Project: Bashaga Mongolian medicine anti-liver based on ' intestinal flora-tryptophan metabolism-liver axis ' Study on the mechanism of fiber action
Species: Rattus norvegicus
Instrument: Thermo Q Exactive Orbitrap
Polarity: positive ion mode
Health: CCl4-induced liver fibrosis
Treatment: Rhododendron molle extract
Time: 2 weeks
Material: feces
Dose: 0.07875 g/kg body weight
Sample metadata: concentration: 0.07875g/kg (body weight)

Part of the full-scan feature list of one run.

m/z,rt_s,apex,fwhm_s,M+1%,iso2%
291.1848,405,7.6e5,13,45,-
427.3466,405,6.7e5,13,-,-
260.1290,405,5.6e5,9,-,-
325.2737,405,5.4e5,11,-,-
300.1903,405,4.3e5,11,-,-
225.1485,405,2.9e5,13,-,-
387.2523,405,2.6e5,26,-,-
617.2773,405,2.4e5,17,-,-
315.2321,405,1.9e5,13,-,-
307.2632,405,1.9e5,17,-,-
233.1537,408,1.4e6,11,-,-
247.1694,408,1.2e6,17,18,-
173.1327,408,1.0e6,13,-,-
251.1643,408,8.3e5,11,-,-
377.3202,408,8.3e5,15,-,-
356.3524,408,5.9e5,9,-,-
358.3314,408,4.8e5,11,-,-
231.1381,408,4.2e5,11,-,-
310.6903,408,3.5e5,13,-,-
301.2932,408,2.3e5,19,-,-
273.1845,408,1.9e5,13,-,-
413.3416,410,1.6e6,13,31,-
385.3436,410,1.1e6,13,24,-
284.2947,410,1.0e6,11,-,-
105.0340,410,8.7e5,9,-,-
494.3245,410,7.7e5,11,27,-
408.3112,410,7.2e5,9,-,-
235.1330,410,6.7e5,13,-,-
495.3081,410,6.1e5,6,-,-
265.1799,410,4.4e5,11,-,-
327.2530,410,3.5e5,15,-,-
205.1225,410,2.7e5,9,-,-
143.9810,410,2.5e5,77,-,-
489.3572,410,2.5e5,39,-,-
444.3198,410,2.1e5,19,-,-
245.1537,410,2.1e5,13,-,-
129.0548,410,1.9e5,50,-,-
401.3416,412,1.9e6,11,25,-
437.1935,412,1.7e6,11,-,-
452.2772,412,8.2e5,15,24,-
335.2194,412,6.6e5,13,-,-
409.3107,412,6.4e5,11,36,-
471.3110,412,6.3e5,11,-,-
612.3225,412,5.5e5,28,34,-
231.1745,412,4.9e5,24,-,-
200.2276,412,4.9e5,26,-,-
468.2592,412,4.8e5,9,-,-
453.3363,412,4.3e5,19,-,-
317.6800,412,4.2e5,17,-,-
343.2633,412,4.1e5,13,-,-
128.1436,412,3.8e5,82,-,-
700.4109,412,3.3e5,26,-,-
514.3183,412,3.1e5,9,-,-
428.3243,412,3.0e5,24,-,-
473.2893,412,3.0e5,13,-,-
153.0111,412,2.2e5,82,-,-
384.3342,412,2.1e5,26,-,-
862.4998,412,2.1e5,19,-,-
291.2320,412,2.0e5,17,-,-
130.1542,412,1.8e5,24,-,-
326.3781,414,2.4e6,9,21,-
249.1850,414,1.2e6,9,-,-
471.3470,414,7.0e5,17,34,-
517.3505,414,5.8e5,47,-,-
411.2893,414,5.7e5,6,-,-
631.3582,414,5.2e5,22,39,-
586.3391,414,5.0e5,13,-,-
353.2475,414,4.1e5,11,-,-
469.2929,414,3.9e5,9,-,-
158.9862,414,3.9e5,82,-,-
411.3624,414,3.0e5,24,-,-
320.6848,414,3.0e5,15,-,-
367.3358,414,2.9e5,24,-,-
467.3151,414,2.2e5,24,-,-
447.3091,414,1.8e5,11,-,-
444.3686,416,1.2e6,11,-,-
230.0634,416,1.0e6,6,-,-
516.4414,416,7.3e5,9,-,-
244.2271,416,6.0e5,15,-,-
402.3579,416,4.4e5,9,-,-
200.2472,416,4.1e5,58,-,-
599.3924,416,3.2e5,9,-,-
457.2946,416,2.5e5,17,-,-
139.0180,418,1.7e6,196,-,-
387.3257,418,6.8e5,9,-,-
109.5220,418,3.7e5,77,-,-
369.3154,418,3.3e5,9,-,-
360.7292,418,2.7e5,19,-,-
112.5201,418,2.6e5,32,-,-
180.0445,418,2.3e5,13,-,-
143.9969,418,2.0e5,22,-,-
300.3262,421,2.3e6,13,22,-
400.3423,421,2.0e6,9,-,-
300.2897,421,1.1e6,11,-,-
325.2374,421,1.1e6,9,-,-
191.1795,421,1.0e6,11,-,-
397.3468,421,8.6e5,11,-,-
317.2840,421,8.1e5,9,-,-
165.9830,421,5.7e5,82,-,-
309.2423,421,5.6e5,15,-,-
371.3673,421,5.1e5,50,-,-
367.2458,421,4.3e5,22,-,-
259.2057,421,3.6e5,11,-,-
661.4047,421,3.1e5,19,-,-
360.3474,421,3.0e5,9,-,-
120.0259,421,2.6e5,37,-,-
379.3361,421,2.5e5,19,-,-
208.0395,421,2.4e5,50,-,-
142.9765,421,2.0e5,45,-,-
321.2422,421,1.9e5,17,-,-
219.1745,423,2.6e6,11,16,-
233.1901,423,2.1e6,9,-,-
391.3360,423,1.8e6,11,37,-
193.1589,423,1.5e6,11,-,-
205.1588,423,1.4e6,15,15,-
251.1279,423,1.3e6,9,-,-
131.5337,423,9.1e5,45,-,-
277.1799,423,8.3e5,11,-,-
281.2476,423,8.2e5,11,-,-
301.2527,423,7.2e5,9,-,-
331.2066,423,6.8e5,22,49,-
261.2214,423,6.7e5,9,-,-
393.2612,423,5.8e5,13,-,-
111.5223,423,5.6e5,50,-,-
551.3597,423,5.6e5,9,-,-
421.3099,423,5.4e5,13,-,-
263.2370,423,5.1e5,13,-,-
327.2683,423,4.8e5,13,-,-
247.2057,423,4.7e5,9,-,-
207.1745,423,4.5e5,35,-,-
113.0171,423,4.5e5,67,-,-
674.4678,423,4.2e5,13,-,-
307.2267,423,4.0e5,11,-,-
369.3517,423,4.0e5,28,-,-
283.2419,423,3.9e5,13,-,-
179.1432,423,3.8e5,13,-,-
191.1431,423,3.6e5,28,-,-
183.0101,423,3.6e5,45,-,-
245.1900,423,3.4e5,11,-,-
115.9644,423,3.4e5,82,-,-
573.3172,423,3.0e5,19,-,-
338.3418,423,3.0e5,35,-,-
458.3713,423,2.8e5,11,-,-
186.9812,423,2.8e5,60,-,-
118.1230,423,2.7e5,71,-,-
441.3000,423,2.5e5,15,-,-
201.9759,423,2.5e5,9,-,-
273.2214,423,2.5e5,37,-,-
221.1902,423,2.3e5,11,-,-
125.0964,423,2.2e5,30,-,-
178.9909,423,2.0e5,37,-,-
515.2961,423,2.0e5,9,-,-
282.3157,423,1.9e5,11,-,-
124.0872,423,1.9e5,19,-,-
475.3413,423,1.7e5,13,-,-
455.3155,425,2.5e6,9,30,-
122.5474,425,2.0e6,88,-,-
141.9835,425,1.8e6,90,-,-
339.2511,425,1.4e6,9,-,-
123.0406,425,1.1e6,92,-,-
429.2612,425,1.0e6,9,-,-
337.2365,425,1.0e6,13,-,-
471.3097,425,9.8e5,9,-,-
184.0031,425,9.4e5,52,-,-
156.9908,425,8.9e5,90,-,-
181.0145,425,8.2e5,52,-,-
146.1177,425,7.5e5,90,-,-
513.3554,425,4.4e5,84,-,-
515.3715,425,4.0e5,62,-,-
381.3486,425,3.8e5,9,-,-
164.0670,425,3.8e5,79,-,-
223.9884,425,3.8e5,73,-,-
407.2792,425,2.8e5,13,-,-
319.2268,425,2.7e5,9,-,-
312.3262,425,2.5e5,11,-,-
423.2891,425,2.4e5,11,-,-
427.2847,425,2.3e5,9,-,-
477.3204,425,2.2e5,32,-,-
518.3533,425,2.2e5,52,-,-
519.3298,425,2.2e5,9,-,-
125.0382,425,2.0e5,62,-,-
501.3199,425,2.0e5,13,-,-
513.3188,425,1.9e5,22,-,-
431.3157,427,1.3e6,11,25,-
591.3341,427,4.5e5,15,-,-
200.2290,427,3.6e5,32,-,-
302.1857,427,2.9e5,52,-,-
603.3650,427,2.1e5,15,-,-
582.3424,429,1.9e6,15,-,-
451.3202,429,7.6e5,17,-,-
688.4472,429,5.1e5,17,-,-
449.2877,429,4.1e5,28,-,-
395.3309,431,2.0e6,8,-,-
245.6456,431,1.5e6,15,-,-
107.0854,431,1.2e6,8,-,-
460.3499,431,1.1e6,15,-,-
170.0964,431,1.0e6,28,-,-
433.3309,431,8.6e5,10,-,-
832.4526,431,8.5e5,13,-,-
473.3236,433,2.5e6,8,-,-
167.1067,433,2.5e6,10,-,-
105.0702,433,2.5e6,6,-,-
297.2574,433,2.4e6,8,-,-
192.0654,433,2.4e6,10,-,-
248.1483,433,2.4e6,15,36,-
257.2261,433,2.3e6,10,-,-
223.1692,433,2.2e6,10,-,-
211.1480,433,1.9e6,8,-,-
217.1951,433,1.7e6,10,-,-
358.3312,433,1.7e6,15,-,-
109.1012,433,1.4e6,8,-,-
838.5067,433,1.3e6,8,-,-
203.1431,433,1.3e6,10,-,-
357.4596,433,1.3e6,8,-,-
236.1724,433,1.3e6,6,-,-
157.1012,433,1.2e6,6,-,-
189.1274,433,1.1e6,10,-,-
564.3310,433,8.6e5,10,-,-
257.1898,433,5.6e5,10,-,-
213.1637,433,5.3e5,15,-,-
447.3461,433,4.6e5,19,-,-
529.2500,433,4.4e5,17,-,-
151.1118,433,3.9e5,17,-,-
456.3078,435,2.6e6,8,-,-
393.2987,435,2.6e6,10,-,-
241.1950,435,2.5e6,8,-,-
600.3574,435,2.4e6,12,36,-
398.3053,435,2.3e6,8,-,-
410.3269,435,2.3e6,10,-,-
173.1326,435,2.2e6,10,-,-
426.3573,435,2.1e6,12,-,-
131.0857,435,2.1e6,10,-,-
237.1848,435,2.0e6,10,-,-
286.2562,435,1.9e6,10,-,-
225.1636,435,1.7e6,8,-,-
609.9238,435,1.6e6,8,-,-
291.1955,435,1.5e6,12,-,-
289.2162,435,1.5e6,10,-,-
229.1586,435,1.5e6,10,-,-
309.2056,435,1.4e6,8,-,-
843.5078,435,1.4e6,10,-,-
193.1224,435,1.4e6,12,-,-
829.5570,435,1.4e6,8,-,-
163.1117,435,1.3e6,8,-,-
488.2461,435,1.3e6,12,-,-
665.4598,435,1.3e6,15,-,-
315.2321,435,1.3e6,8,-,-
311.2733,435,1.3e6,8,-,-
175.1118,435,1.2e6,10,-,-
196.3955,435,1.2e6,8,-,-
169.1224,435,1.2e6,8,-,-
273.1848,435,1.1e6,8,-,-
834.5080,435,1.0e6,8,-,-
185.1325,435,9.1e5,8,-,-
227.1792,435,4.9e5,8,-,-
171.1167,435,4.4e5,10,-,-
487.2865,435,4.3e5,15,-,-
153.0911,435,4.0e5,10,-,-
199.1481,435,3.8e5,25,-,-
132.0808,435,3.4e5,15,-,-
481.3292,437,2.3e6,10,-,-
284.3309,437,1.4e6,19,-,-
236.6398,437,7.3e5,10,-,-
117.0701,437,7.2e5,10,-,-
233.1535,437,7.0e5,19,-,-
663.4448,437,5.7e5,23,-,-
529.3498,437,3.3e5,34,-,-
496.2409,437,2.6e5,12,-,-
892.5512,440,1.9e6,10,46,-
516.2333,440,1.3e6,15,-,-
268.6616,440,5.9e5,17,-,-
123.1171,440,4.7e5,28,-,-
342.3368,442,2.0e6,10,21,-
324.2721,442,1.2e6,6,-,-
256.1457,442,1.1e6,8,-,-
281.2476,442,9.0e5,17,-,-
405.3148,442,5.7e5,19,-,-
193.1588,442,5.6e5,17,-,-
443.3158,442,5.0e5,13,-,-
500.3433,442,3.9e5,15,-,-
240.1596,442,3.8e5,17,-,-
143.0397,442,3.6e5,48,-,-
675.3195,442,3.4e5,9,-,-
396.3341,442,3.2e5,11,-,-
461.3260,442,3.0e5,76,-,-
277.1799,442,3.0e5,17,-,-
316.3208,442,2.6e5,17,-,-
377.3204,442,1.9e5,15,-,-
503.3706,444,1.6e6,17,32,-
427.3209,444,1.5e6,9,36,-
293.2110,444,1.5e6,15,18,-
441.3722,444,1.4e6,9,-,-
439.3566,444,1.1e6,15,-,-
498.3272,444,9.5e5,13,-,-
445.3677,444,9.1e5,9,28,-
471.3470,444,7.9e5,13,28,-
485.3241,444,7.0e5,17,-,-
445.3317,444,6.8e5,6,-,-
423.3621,444,6.7e5,9,-,-
483.3085,444,6.5e5,11,-,-
472.2738,444,6.1e5,19,-,-
470.3630,444,5.9e5,11,-,-
499.3408,444,5.3e5,13,-,-
425.3050,444,5.0e5,13,-,-
487.3414,444,4.1e5,15,-,-
376.2594,444,3.8e5,85,-,-
335.2193,444,3.5e5,17,-,-
397.3466,444,3.1e5,17,-,-
190.9794,444,3.0e5,48,-,-
328.3210,444,2.9e5,15,-,-
547.3609,444,2.5e5,19,-,-
165.1276,444,1.9e5,15,-,-
231.1745,444,1.9e5,19,-,-
470.2751,444,1.8e5,93,-,-
394.2775,446,2.6e6,9,27,-
102.5360,446,1.1e6,59,-,-
102.5096,446,4.0e5,46,-,-
671.3674,446,2.3e5,15,-,-
171.9848,446,2.1e5,52,-,-
526.3016,446,2.1e5,9,-,-
108.0233,446,1.8e5,80,-,-
245.2263,446,1.8e5,17,-,-
399.3582,448,2.2e6,11,25,-
313.2735,448,1.7e6,13,23,-
479.3132,448,1.5e6,9,-,-
417.2963,448,1.2e6,9,-,-
506.3844,448,1.1e6,9,-,-
391.2455,448,5.3e5,26,-,-
263.2369,448,5.0e5,17,-,-
453.3365,448,4.1e5,13,-,-
414.3576,448,3.6e5,13,-,-
235.1330,448,3.1e5,59,-,-
296.2949,448,3.1e5,11,-,-
245.1536,448,2.6e5,13,-,-
706.4733,448,2.4e5,26,-,-
475.3411,448,2.3e5,13,-,-
439.2819,448,2.1e5,13,-,-
327.2682,448,2.1e5,11,-,-
104.5075,448,2.0e5,52,-,-
393.3150,450,1.8e6,9,-,-
421.3100,450,1.6e6,9,30,-
358.3679,450,1.1e6,11,-,-
381.3152,450,7.8e5,11,-,-
488.3736,450,6.6e5,9,-,-
371.2952,450,5.6e5,7,-,-
217.1589,450,5.2e5,11,-,-
314.3055,450,3.5e5,13,-,-
353.2671,450,3.4e5,11,-,-
662.4474,450,3.0e5,28,-,-
197.0963,450,2.2e5,9,-,-
122.5474,452,2.0e6,61,-,-
401.3416,452,1.8e6,9,27,-
326.3781,452,1.3e6,9,-,-
455.3155,452,1.2e6,11,32,-
419.3521,452,7.1e5,11,-,-
441.3007,452,4.1e5,19,-,-
574.3953,452,3.9e5,22,-,-
374.3627,452,3.9e5,11,-,-
491.2980,452,2.2e5,35,-,-
112.9788,452,2.0e5,65,-,-
530.3695,452,1.9e5,22,-,-
200.2012,455,1.9e6,9,-,-
417.3364,455,1.4e6,11,32,-
540.3687,455,1.0e6,9,-,-
462.2978,455,8.2e5,7,-,-
360.2275,455,7.4e5,73,-,-
407.3305,455,7.3e5,13,-,-
426.3442,455,6.9e5,13,-,-
344.3523,455,5.9e5,9,-,-
154.0051,455,5.2e5,56,-,-
522.3586,455,4.7e5,9,-,-
618.4209,455,4.4e5,26,37,-
314.3417,455,4.0e5,13,-,-
437.3046,455,3.3e5,28,-,-
164.0670,455,3.2e5,72,-,-
225.0295,455,3.0e5,63,-,-
123.0491,455,2.7e5,72,-,-
535.3240,455,2.4e5,24,-,-
195.9937,455,2.2e5,96,-,-
310.6904,457,7.0e5,17,-,-
196.0170,457,1.8e5,91,-,-
399.3259,459,2.1e6,20,27,-
404.2831,459,1.5e6,9,-,-
123.0406,459,9.8e5,80,-,-
485.2495,459,3.6e5,17,-,-
115.0159,459,2.0e5,63,-,-
436.2824,461,1.5e6,9,-,-
409.3101,461,8.7e5,11,-,-
163.1483,461,7.2e5,9,-,-
181.1589,461,5.8e5,6,-,-
167.1432,461,5.8e5,9,-,-
331.2066,461,5.6e5,37,36,-
333.2425,461,5.6e5,9,-,-
153.1276,461,5.5e5,9,-,-
197.1250,461,5.5e5,9,-,-
352.2161,461,5.2e5,13,-,-
273.2212,461,5.0e5,11,-,-
171.1381,461,5.0e5,6,-,-
347.2213,461,4.2e5,9,-,-
139.1119,461,4.1e5,11,-,-
